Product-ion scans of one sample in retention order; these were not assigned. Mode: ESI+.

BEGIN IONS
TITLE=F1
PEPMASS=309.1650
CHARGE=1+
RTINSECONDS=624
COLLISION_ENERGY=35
147.0292 3
225.1962 10
255.0836 2
273.1378 25
274.1308 2
291.1689 100
END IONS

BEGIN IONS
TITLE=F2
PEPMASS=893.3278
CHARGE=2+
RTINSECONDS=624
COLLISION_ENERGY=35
309.0461 10
551.5027 17
585.4248 14
599.4618 26
648.8636 11
698.8678 59
745.4622 13
802.7048 18
804.3803 27
812.3314 26
813.1169 13
820.1607 16
857.6477 25
874.5865 45
973.5252 17
1119.2317 12
1134.3589 14
1137.5084 16
1174.0890 48
1297.2701 12
1325.3118 13
1459.0253 12
1620.9677 100
1633.7058 7
1656.8339 8
1739.7576 32
1744.5052 9
1771.1998 9
END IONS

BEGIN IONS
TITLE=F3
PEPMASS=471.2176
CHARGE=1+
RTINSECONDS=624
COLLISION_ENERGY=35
147.0401 1
225.1548 3
246.1585 3
273.2816 5
290.2418 2
291.1440 6
309.2014 10
351.2223 1
369.2659 5
381.2698 2
387.3211 6
391.2760 3
399.3264 3
417.2807 12
435.1793 43
453.2192 100
END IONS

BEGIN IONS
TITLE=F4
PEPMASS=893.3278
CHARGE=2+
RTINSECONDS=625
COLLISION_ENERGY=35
486.6766 3
648.5843 8
651.4903 3
756.0933 3
803.0718 3
810.7972 11
812.0579 4
831.3986 3
863.4675 3
972.0995 5
972.8691 19
990.8957 3
1134.3955 15
1135.1011 19
1152.7974 6
1296.4480 18
1297.0623 42
1314.9572 3
1422.6735 4
1457.6227 6
1458.8037 77
1459.5409 5
1476.5713 12
1477.4646 5
1620.8612 86
1621.5162 7
1637.4742 4
1638.9836 100
END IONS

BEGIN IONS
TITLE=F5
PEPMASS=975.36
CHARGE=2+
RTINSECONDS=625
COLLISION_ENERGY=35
893.2280 22
893.9452 16
902.5861 13
1134.3762 19
1135.0248 32
1135.9474 14
1296.7979 52
1297.7788 41
1458.9274 65
1459.9899 66
1476.8365 17
1620.9620 39
1621.8308 38
1622.4493 12
1639.1122 17
1640.0865 39
1783.1887 17
1783.9109 24
1800.8041 23
1802.1458 28
1825.8258 24
1872.9753 18
1880.5951 19
1906.5878 94
1918.1879 100
1924.3895 16
1945.4598 19
1946.8903 56
END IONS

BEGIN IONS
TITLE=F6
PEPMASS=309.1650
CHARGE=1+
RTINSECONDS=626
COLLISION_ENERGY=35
147.0164 3
225.1035 9
255.1496 2
273.1087 26
274.1333 1
291.2556 100
END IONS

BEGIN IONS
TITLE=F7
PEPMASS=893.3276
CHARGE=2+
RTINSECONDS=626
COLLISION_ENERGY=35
309.2809 3
648.8622 8
731.5151 4
732.7001 3
776.1152 2
810.6891 10
811.5358 5
813.3503 4
867.5876 3
869.3945 3
875.6430 13
972.8994 14
1134.3672 9
1135.0298 38
1152.6190 4
1260.6589 3
1296.7642 65
1297.5863 5
1404.6433 2
1458.3333 20
1458.9769 46
1476.4790 10
1477.3785 7
1584.5396 5
1619.9103 6
1620.9657 100
1638.2301 12
1638.9781 63
END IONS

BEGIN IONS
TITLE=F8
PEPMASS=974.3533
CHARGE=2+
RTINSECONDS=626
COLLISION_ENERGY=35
810.6536 15
893.3156 58
901.6342 10
956.6826 14
957.6183 13
1134.8101 62
1135.4949 13
1296.8511 84
1298.1238 14
1314.7378 13
1458.9196 95
1459.9495 34
1477.1774 18
1478.0475 11
1620.8684 57
1622.1305 37
1638.9320 70
1640.0536 16
1783.0110 100
1784.0524 46
1800.8278 35
1801.9318 22
1849.8341 35
1881.2355 9
1895.4501 27
1936.8098 10
1941.6774 17
1942.5183 15
END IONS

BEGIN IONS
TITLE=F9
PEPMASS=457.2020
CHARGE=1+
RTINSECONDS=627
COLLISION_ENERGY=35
193.1430 1
198.1507 1
223.0473 1
232.1113 3
241.0638 3
242.1608 3
259.0186 12
260.1764 14
276.2276 4
277.2091 5
278.2261 4
295.1731 8
337.2241 16
341.2647 2
355.2285 19
367.2244 6
377.2365 2
385.2005 20
403.1985 22
421.1816 65
422.1799 3
439.2535 100
447.9633 1
END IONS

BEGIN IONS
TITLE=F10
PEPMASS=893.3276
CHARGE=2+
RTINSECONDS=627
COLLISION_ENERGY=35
454.1256 23
499.1749 6
672.1923 8
732.4942 15
747.3982 13
810.6382 38
811.9897 7
812.8544 6
972.9745 8
1082.7307 11
1135.0836 24
1135.9524 27
1297.0918 52
1458.4084 18
1459.5205 100
1460.1703 70
1460.8362 8
1478.3311 8
1621.2883 63
1622.1936 82
1622.9592 24
1638.7717 12
1640.1482 77
1684.6194 7
1723.7968 6
1741.7312 12
1749.3126 7
1784.5687 8
END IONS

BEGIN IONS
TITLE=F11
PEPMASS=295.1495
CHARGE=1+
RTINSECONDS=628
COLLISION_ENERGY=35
133.0623 1
162.1184 1
193.1537 3
211.1324 3
241.1729 14
259.1332 62
260.2181 8
277.1565 100
278.1921 1
END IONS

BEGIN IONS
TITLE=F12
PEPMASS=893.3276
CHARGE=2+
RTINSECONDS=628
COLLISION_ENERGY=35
370.1775 6
587.4468 6
648.5742 7
732.4839 9
803.6921 22
812.4465 7
814.0108 10
840.4283 7
876.4304 21
1073.9763 11
1135.1969 24
1136.1427 26
1247.4929 8
1261.9598 6
1297.1089 30
1297.8846 46
1422.4404 7
1459.8374 72
1460.7235 13
1477.1001 6
1478.0177 23
1586.0485 7
1598.5929 7
1621.2482 46
1622.0829 100
1639.4060 40
1640.2689 43
1749.8239 8
END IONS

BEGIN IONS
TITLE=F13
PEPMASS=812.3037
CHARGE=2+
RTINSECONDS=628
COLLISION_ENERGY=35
324.4361 69
390.1158 30
456.0427 36
488.0986 48
530.0350 23
631.3150 43
641.6633 40
650.6816 28
680.5131 14
724.6877 45
751.5495 24
757.2773 36
760.8020 91
762.2092 91
775.1815 92
794.2242 100
795.3425 11
914.2704 20
956.0007 37
1046.5518 29
1150.9084 43
1277.0005 21
1296.4637 20
1458.7397 87
1476.4508 60
1477.1951 61
1586.7123 12
1600.1561 24
END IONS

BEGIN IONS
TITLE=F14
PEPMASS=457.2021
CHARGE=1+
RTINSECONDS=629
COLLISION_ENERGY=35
216.1821 1
232.1781 3
241.0576 2
242.1801 3
259.1048 9
260.2019 14
276.1633 3
277.2176 5
278.2095 3
295.1269 8
324.3956 2
337.2111 10
341.2833 1
355.2211 17
359.2913 1
367.2483 5
373.2090 2
377.2198 3
385.2668 17
403.2457 24
421.2040 59
422.3315 5
439.2074 100
447.3294 1
END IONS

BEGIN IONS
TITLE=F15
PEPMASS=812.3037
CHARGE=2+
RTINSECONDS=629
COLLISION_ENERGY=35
289.8875 5
324.0323 12
324.9371 7
456.4169 10
495.1632 5
542.4850 8
650.3389 12
680.0741 13
722.5134 5
731.1844 5
740.3246 6
776.4305 19
784.8882 12
794.2188 31
795.2144 5
804.0123 6
972.8596 22
1107.0758 5
1134.8928 45
1152.9050 8
1295.3170 4
1296.5375 37
1297.1738 24
1314.9626 11
1458.2596 48
1459.0610 100
1475.6646 5
1476.8339 98
END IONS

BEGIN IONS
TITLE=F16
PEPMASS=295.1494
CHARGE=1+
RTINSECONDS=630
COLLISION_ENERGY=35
132.9674 2
193.0496 2
211.0698 3
241.0613 14
242.1040 1
259.1029 62
260.1848 8
277.1546 100
278.1973 2
END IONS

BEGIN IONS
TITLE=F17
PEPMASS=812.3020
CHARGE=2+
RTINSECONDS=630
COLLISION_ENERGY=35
324.1278 18
355.9207 15
456.1880 27
469.9695 17
495.0737 25
518.4153 16
596.4642 18
607.2941 17
632.3901 22
650.4361 54
665.3178 18
692.4224 18
722.2550 41
723.4179 28
732.0845 55
738.7184 24
757.5154 14
769.6147 69
775.8572 52
776.6571 75
784.6997 48
785.6620 17
793.8750 95
794.8151 63
1145.8884 20
1296.1892 27
1458.8229 100
1477.4240 15
END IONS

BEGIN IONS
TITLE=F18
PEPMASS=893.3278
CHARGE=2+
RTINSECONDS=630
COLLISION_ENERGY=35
547.7383 10
714.5422 15
717.3654 14
731.3277 21
732.4435 9
810.4802 11
812.1529 14
816.0601 8
827.5067 12
840.6130 9
871.4866 23
875.9801 29
972.7080 18
973.9416 22
1135.1140 19
1135.8541 14
1181.3712 10
1297.0127 43
1297.9401 14
1315.4738 17
1458.9838 61
1460.1586 81
1476.8035 12
1621.0530 53
1622.1467 100
1638.3744 9
1640.0167 57
1748.7307 8
END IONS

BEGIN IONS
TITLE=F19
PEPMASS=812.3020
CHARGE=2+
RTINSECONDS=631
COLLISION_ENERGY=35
324.4016 7
397.2374 4
420.0092 10
456.2921 16
495.1443 10
504.2087 9
585.7629 5
617.0699 6
633.0446 6
650.1639 6
680.2646 10
731.2394 7
738.9006 10
774.7701 6
776.3202 13
785.1327 23
794.3195 20
795.0030 8
803.6887 18
972.9505 6
1080.5984 4
1134.8699 27
1279.2002 8
1296.9003 56
1314.5503 5
1458.8661 100
1476.5839 39
1477.3447 30
END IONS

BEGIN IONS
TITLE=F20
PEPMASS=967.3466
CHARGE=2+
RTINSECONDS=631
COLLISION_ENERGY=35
410.9989 18
685.2352 10
825.8935 13
827.8719 12
885.6957 11
886.5333 24
912.5377 9
921.8929 9
949.4988 28
1258.2961 21
1550.7201 12
1748.7761 16
1804.6747 11
1827.9954 12
1829.2062 83
1831.0638 12
1835.1827 10
1842.0348 73
1849.3702 12
1867.7325 34
1880.4991 32
1893.2678 13
1908.5603 11
1909.6901 25
1912.6346 10
1921.4669 45
1931.3641 100
1934.1615 89
END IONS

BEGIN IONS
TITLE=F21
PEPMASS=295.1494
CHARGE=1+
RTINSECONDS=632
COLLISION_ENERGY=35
133.0027 1
193.0834 2
211.0236 4
241.1346 18
259.0896 67
260.2450 8
277.1616 100
278.1749 2
END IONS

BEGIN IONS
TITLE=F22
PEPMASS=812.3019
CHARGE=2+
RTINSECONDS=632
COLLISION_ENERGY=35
308.3258 16
355.9761 18
456.3107 20
486.7394 11
632.4537 13
660.4026 11
675.9023 25
692.3685 21
722.3239 23
723.0693 14
731.1048 22
736.9526 27
757.4634 29
765.6219 34
771.8612 24
775.5959 11
786.5229 13
793.3990 65
794.3397 100
893.0118 14
936.4626 20
953.0090 13
1125.7308 15
1135.0719 29
1172.7791 13
1433.7985 11
1458.4730 32
1477.0144 15
END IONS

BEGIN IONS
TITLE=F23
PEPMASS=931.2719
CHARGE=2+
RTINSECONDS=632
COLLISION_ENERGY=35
849.3514 3
850.4407 4
912.8664 1
1661.6515 2
1662.4452 1
1799.8092 2
1823.6327 100
1824.6935 11
1862.4006 2
END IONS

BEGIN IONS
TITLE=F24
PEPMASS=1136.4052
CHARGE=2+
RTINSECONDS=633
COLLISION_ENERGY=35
1771.2830 1
1775.5128 1
1835.9110 2
1860.0470 13
1885.0472 1
1893.1584 1
1910.9669 3
1925.4227 4
1926.7689 4
1932.3600 2
1936.6903 1
1939.9359 7
1941.1915 32
1947.6917 8
1958.1520 2
1959.6744 4
1965.3816 7
1973.1407 7
1976.9841 10
1983.7419 4
1985.0719 100
1986.1735 2
1988.8031 2
1991.5417 1
1993.9406 10
1996.5424 1
1998.2317 4
1999.9915 1
END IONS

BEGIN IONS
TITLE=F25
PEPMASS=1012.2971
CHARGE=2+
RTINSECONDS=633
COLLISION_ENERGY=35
923.5398 3
931.0533 3
953.3962 3
1824.9630 2
1851.3556 3
1858.2375 5
1863.3407 2
1897.4594 3
1918.2493 4
1919.0779 3
1921.0818 4
1925.9196 8
1927.4210 2
1937.1681 3
1944.1005 3
1955.6814 6
1957.9467 100
1964.7902 7
1972.3759 26
1977.0304 11
1985.4811 18
1986.2434 3
1987.0521 8
1987.8542 18
1988.9657 6
1991.2738 44
1993.6759 31
1996.9340 2
END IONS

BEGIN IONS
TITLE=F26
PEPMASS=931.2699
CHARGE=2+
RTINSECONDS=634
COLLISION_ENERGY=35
610.8110 1
762.5279 2
778.4139 1
790.2974 1
846.2089 2
846.8129 1
849.8254 3
850.6171 3
1661.5065 1
1662.7888 2
1823.6121 100
1824.6498 23
1845.9451 3
END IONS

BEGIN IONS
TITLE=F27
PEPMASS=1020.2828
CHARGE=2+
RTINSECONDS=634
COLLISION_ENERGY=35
1848.2333 6
1877.7169 5
1906.6770 3
1927.4564 18
1928.2599 8
1937.1537 4
1938.2164 5
1940.8235 26
1947.9729 7
1949.8468 12
1957.4303 3
1958.9358 44
1964.2333 23
1965.7772 22
1967.2874 52
1970.0250 4
1971.2024 4
1975.8395 24
1976.9774 3
1984.2535 14
1984.8820 6
1985.5505 29
1987.9563 91
1992.6630 94
1994.6139 7
1996.6931 16
1998.0670 29
1998.9498 100
END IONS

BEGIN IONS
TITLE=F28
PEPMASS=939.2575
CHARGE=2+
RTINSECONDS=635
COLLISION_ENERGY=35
798.0804 2
828.3299 1
829.0812 1
1661.6984 1
1677.5227 1
1678.6820 1
1839.6058 100
1840.7137 11
1875.9337 1
END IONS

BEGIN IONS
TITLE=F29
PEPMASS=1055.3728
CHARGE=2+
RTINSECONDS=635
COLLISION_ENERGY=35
1036.8237 3
1864.1394 5
1880.5101 3
1887.6464 7
1891.3455 4
1893.0760 23
1901.2472 4
1903.1442 14
1905.8849 16
1919.8409 4
1928.8650 9
1938.5289 4
1943.1498 13
1953.1644 42
1955.8669 10
1957.6632 8
1958.4109 23
1963.1149 9
1966.9962 6
1969.4299 4
1977.4008 14
1982.0309 10
1984.9537 11
1987.2086 9
1989.4496 7
1991.6315 100
1997.2874 10
1998.7112 5
END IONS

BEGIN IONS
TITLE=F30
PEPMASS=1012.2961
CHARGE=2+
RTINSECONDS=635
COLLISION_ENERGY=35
851.4991 6
1824.7391 7
1866.5413 5
1884.0275 6
1895.2693 7
1914.3478 6
1919.3790 5
1936.2571 5
1940.5638 3
1944.4557 7
1946.3225 3
1951.9037 21
1953.2457 9
1954.6129 6
1958.5300 4
1959.5295 8
1968.1370 5
1977.8138 4
1982.6915 3
1985.2494 8
1985.8693 100
1986.8041 7
1987.4993 4
1990.4711 3
1992.8114 15
1993.8734 5
1994.6111 7
1999.4091 10
END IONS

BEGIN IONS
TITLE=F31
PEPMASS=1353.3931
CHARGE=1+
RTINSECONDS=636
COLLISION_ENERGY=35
849.3081 2
867.3278 3
1011.3398 12
1029.4479 7
1173.4575 23
1191.4631 23
1233.4688 9
1263.4136 13
1293.4250 100
1335.4263 4
END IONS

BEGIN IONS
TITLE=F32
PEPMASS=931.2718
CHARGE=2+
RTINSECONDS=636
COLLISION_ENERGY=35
526.5518 3
610.8934 2
678.6720 1
694.3314 3
710.7870 1
761.8767 3
762.6722 2
778.4276 2
846.2095 10
886.4615 1
1475.0564 1
1661.4583 2
1662.5746 2
1822.3538 4
1823.5990 100
1824.7043 25
1831.8591 1
END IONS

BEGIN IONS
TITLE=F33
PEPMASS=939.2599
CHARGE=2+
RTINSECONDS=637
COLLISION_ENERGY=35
854.6285 2
920.3677 1
1677.5831 2
1678.6263 1
1800.1422 2
1839.6376 100
1840.5988 13
END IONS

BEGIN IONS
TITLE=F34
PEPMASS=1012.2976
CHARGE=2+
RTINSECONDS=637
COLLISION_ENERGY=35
849.3436 4
1793.3016 4
1823.7540 3
1855.5922 36
1859.1212 14
1869.7185 4
1872.6252 20
1877.6122 29
1882.7916 3
1892.2600 8
1908.2694 4
1919.9325 33
1931.1658 14
1945.5099 5
1967.0338 13
1969.2203 12
1978.8380 4
1984.0214 19
1985.6453 100
1986.5079 13
1987.5802 32
1990.5035 7
1992.6840 6
1995.0814 10
1996.9967 13
1997.8118 9
1998.6327 51
1999.9524 10
END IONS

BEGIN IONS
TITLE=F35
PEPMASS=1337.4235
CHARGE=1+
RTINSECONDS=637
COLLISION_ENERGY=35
509.2314 4
671.3091 11
689.2278 5
833.3923 27
851.4648 9
995.3306 49
1013.4149 13
1085.4661 2
1115.4487 6
1157.4802 53
1175.5364 45
1217.4004 18
1247.5381 18
1277.5059 100
1319.6251 8
END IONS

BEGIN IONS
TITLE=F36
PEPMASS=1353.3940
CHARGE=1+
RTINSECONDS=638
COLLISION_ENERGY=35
705.2988 2
849.3654 4
867.3859 2
969.2902 1
1011.2825 15
1029.4752 9
1131.5420 2
1157.5122 1
1173.4314 26
1191.4401 38
1233.4996 13
1263.4426 12
1293.4980 100
1335.3289 5
END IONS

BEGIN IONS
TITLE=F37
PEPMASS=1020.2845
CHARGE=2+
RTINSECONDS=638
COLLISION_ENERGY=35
1840.6371 11
1869.9171 14
1873.3448 10
1891.9879 7
1925.5404 7
1928.7594 14
1929.8226 8
1941.8967 12
1952.3552 5
1954.5945 11
1955.6068 15
1956.5314 9
1957.7225 10
1962.6589 14
1967.1155 12
1970.3893 6
1974.2292 50
1975.0709 21
1975.7146 49
1979.5702 5
1983.0837 6
1985.6124 100
1986.4498 5
1988.6158 14
1991.7781 36
1992.5997 9
1994.5258 6
1995.8878 19
END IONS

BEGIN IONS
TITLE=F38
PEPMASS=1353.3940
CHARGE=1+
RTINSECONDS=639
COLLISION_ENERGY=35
687.2581 1
849.3707 4
850.4333 2
867.2225 2
1011.3466 9
1012.3729 8
1029.4073 7
1030.3734 5
1131.4574 2
1132.5458 2
1173.3931 25
1174.4619 23
1191.4146 41
1192.4993 26
1233.4165 9
1234.5549 10
1263.4015 16
1264.4895 14
1293.4255 100
1294.4546 75
1335.4194 6
1336.4890 3
END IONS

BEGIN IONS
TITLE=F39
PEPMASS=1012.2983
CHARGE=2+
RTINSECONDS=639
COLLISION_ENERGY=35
689.3351 9
833.4639 28
851.1849 16
923.4755 12
953.4602 26
995.3367 9
1798.2864 8
1874.9293 13
1884.5784 28
1911.3329 15
1923.1630 23
1930.5812 9
1933.5876 47
1939.9666 7
1961.0819 9
1963.4379 23
1969.8485 14
1973.8734 25
1974.7057 40
1976.4049 7
1981.8434 8
1985.5969 21
1986.5909 90
1991.0173 7
1993.6207 19
1994.6053 12
1996.2013 100
1998.3622 12
END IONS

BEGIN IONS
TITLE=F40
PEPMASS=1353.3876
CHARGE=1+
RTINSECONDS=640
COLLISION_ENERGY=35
705.2850 2
849.2056 4
867.3639 4
969.9030 1
1011.4135 12
1029.3905 9
1131.3094 2
1157.6572 1
1173.4377 31
1191.4452 62
1232.9607 2
1233.5857 13
1263.4492 23
1293.5018 100
1335.4381 6
END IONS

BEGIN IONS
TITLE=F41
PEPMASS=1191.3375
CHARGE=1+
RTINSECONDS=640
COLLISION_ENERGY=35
687.2620 2
705.3158 2
849.4015 7
867.3510 6
969.2294 1
1011.4254 26
1029.4617 21
1071.3999 10
1101.4946 3
1131.4807 100
END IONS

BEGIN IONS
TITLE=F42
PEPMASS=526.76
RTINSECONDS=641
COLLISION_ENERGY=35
274.7857 1
305.0106 4
349.3531 4
358.7435 11
364.2593 4
374.7054 5
406.2852 12
407.3215 2
436.0729 3
442.5114 100
443.1247 4
459.0032 7
490.2877 3
508.2028 2
END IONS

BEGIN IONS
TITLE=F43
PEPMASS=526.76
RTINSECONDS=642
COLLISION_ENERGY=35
244.2371 1
274.7866 4
290.1669 1
290.8297 14
304.7270 2
328.3036 3
330.3013 1
349.1024 1
358.2354 4
358.9241 14
364.0701 3
374.8313 5
406.2346 14
407.1957 2
418.2157 2
436.1380 9
442.0991 19
442.7336 100
458.6602 4
467.2483 4
490.3710 7
508.2568 6
END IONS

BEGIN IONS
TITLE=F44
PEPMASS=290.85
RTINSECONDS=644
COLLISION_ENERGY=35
122.8145 2
206.8859 100
END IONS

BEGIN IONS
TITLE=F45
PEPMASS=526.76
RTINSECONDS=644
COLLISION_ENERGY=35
274.1177 5
275.0042 4
290.7561 19
304.9467 6
311.8121 3
346.1178 6
349.2770 5
358.6940 100
360.1833 9
364.1660 36
374.3848 23
406.2701 56
407.0936 7
418.0139 3
436.3934 7
458.6612 17
466.4998 4
467.1127 4
468.1946 5
472.0987 8
481.9748 34
490.2587 6
497.2340 4
505.7210 11
508.2544 13
508.8660 2
END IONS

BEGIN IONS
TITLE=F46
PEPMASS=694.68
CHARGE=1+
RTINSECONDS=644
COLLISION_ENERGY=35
229.1543 5
352.8242 4
359.1738 13
442.1329 8
442.8525 6
514.9693 10
526.6622 100
542.5724 48
558.0835 19
578.7883 13
604.1484 5
608.0618 15
610.2693 47
634.1030 8
648.2757 15
658.4085 9
664.2137 18
667.3548 11
END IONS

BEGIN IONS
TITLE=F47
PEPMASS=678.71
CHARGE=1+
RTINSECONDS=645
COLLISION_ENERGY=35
274.7173 3
290.7910 4
358.9511 2
375.2579 1
426.6865 10
441.9079 1
442.6672 23
458.4325 4
526.6337 100
542.4472 7
559.1600 1
594.4762 73
610.4963 3
END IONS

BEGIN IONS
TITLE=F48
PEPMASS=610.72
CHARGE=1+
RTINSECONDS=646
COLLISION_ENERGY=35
290.7886 8
374.9719 8
395.3575 10
413.9937 15
442.0806 2
442.8489 5
451.4721 5
458.4185 18
473.8112 4
509.4243 3
519.9792 5
526.4485 100
527.0590 43
574.4330 4
592.6215 5
END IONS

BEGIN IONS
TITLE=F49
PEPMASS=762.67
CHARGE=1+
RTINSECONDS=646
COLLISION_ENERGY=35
260.7679 3
290.8048 5
358.8841 3
435.1478 1
458.8868 2
510.4955 29
526.3046 24
526.9238 10
537.0665 1
542.8500 2
594.4588 37
595.1193 2
610.6591 11
677.8514 4
678.4999 100
679.4313 2
681.2139 2
694.4428 2
END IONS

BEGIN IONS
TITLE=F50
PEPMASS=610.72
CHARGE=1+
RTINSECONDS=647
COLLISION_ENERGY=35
291.0101 2
294.1420 4
364.0220 5
374.9427 4
442.7109 17
448.0671 10
458.5148 4
475.1160 5
491.5494 7
511.1663 9
524.1116 6
524.8131 13
526.5369 100
543.0251 3
END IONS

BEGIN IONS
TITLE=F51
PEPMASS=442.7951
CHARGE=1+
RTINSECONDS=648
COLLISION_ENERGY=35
206.9088 9
274.8305 14
290.7175 100
END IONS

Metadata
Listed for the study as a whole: food metagenome, blank sample
Instrument: LTQ-FT (Thermo Fisher Scientific)
Sample: food: Honey; organism: food metagenome
Dataset: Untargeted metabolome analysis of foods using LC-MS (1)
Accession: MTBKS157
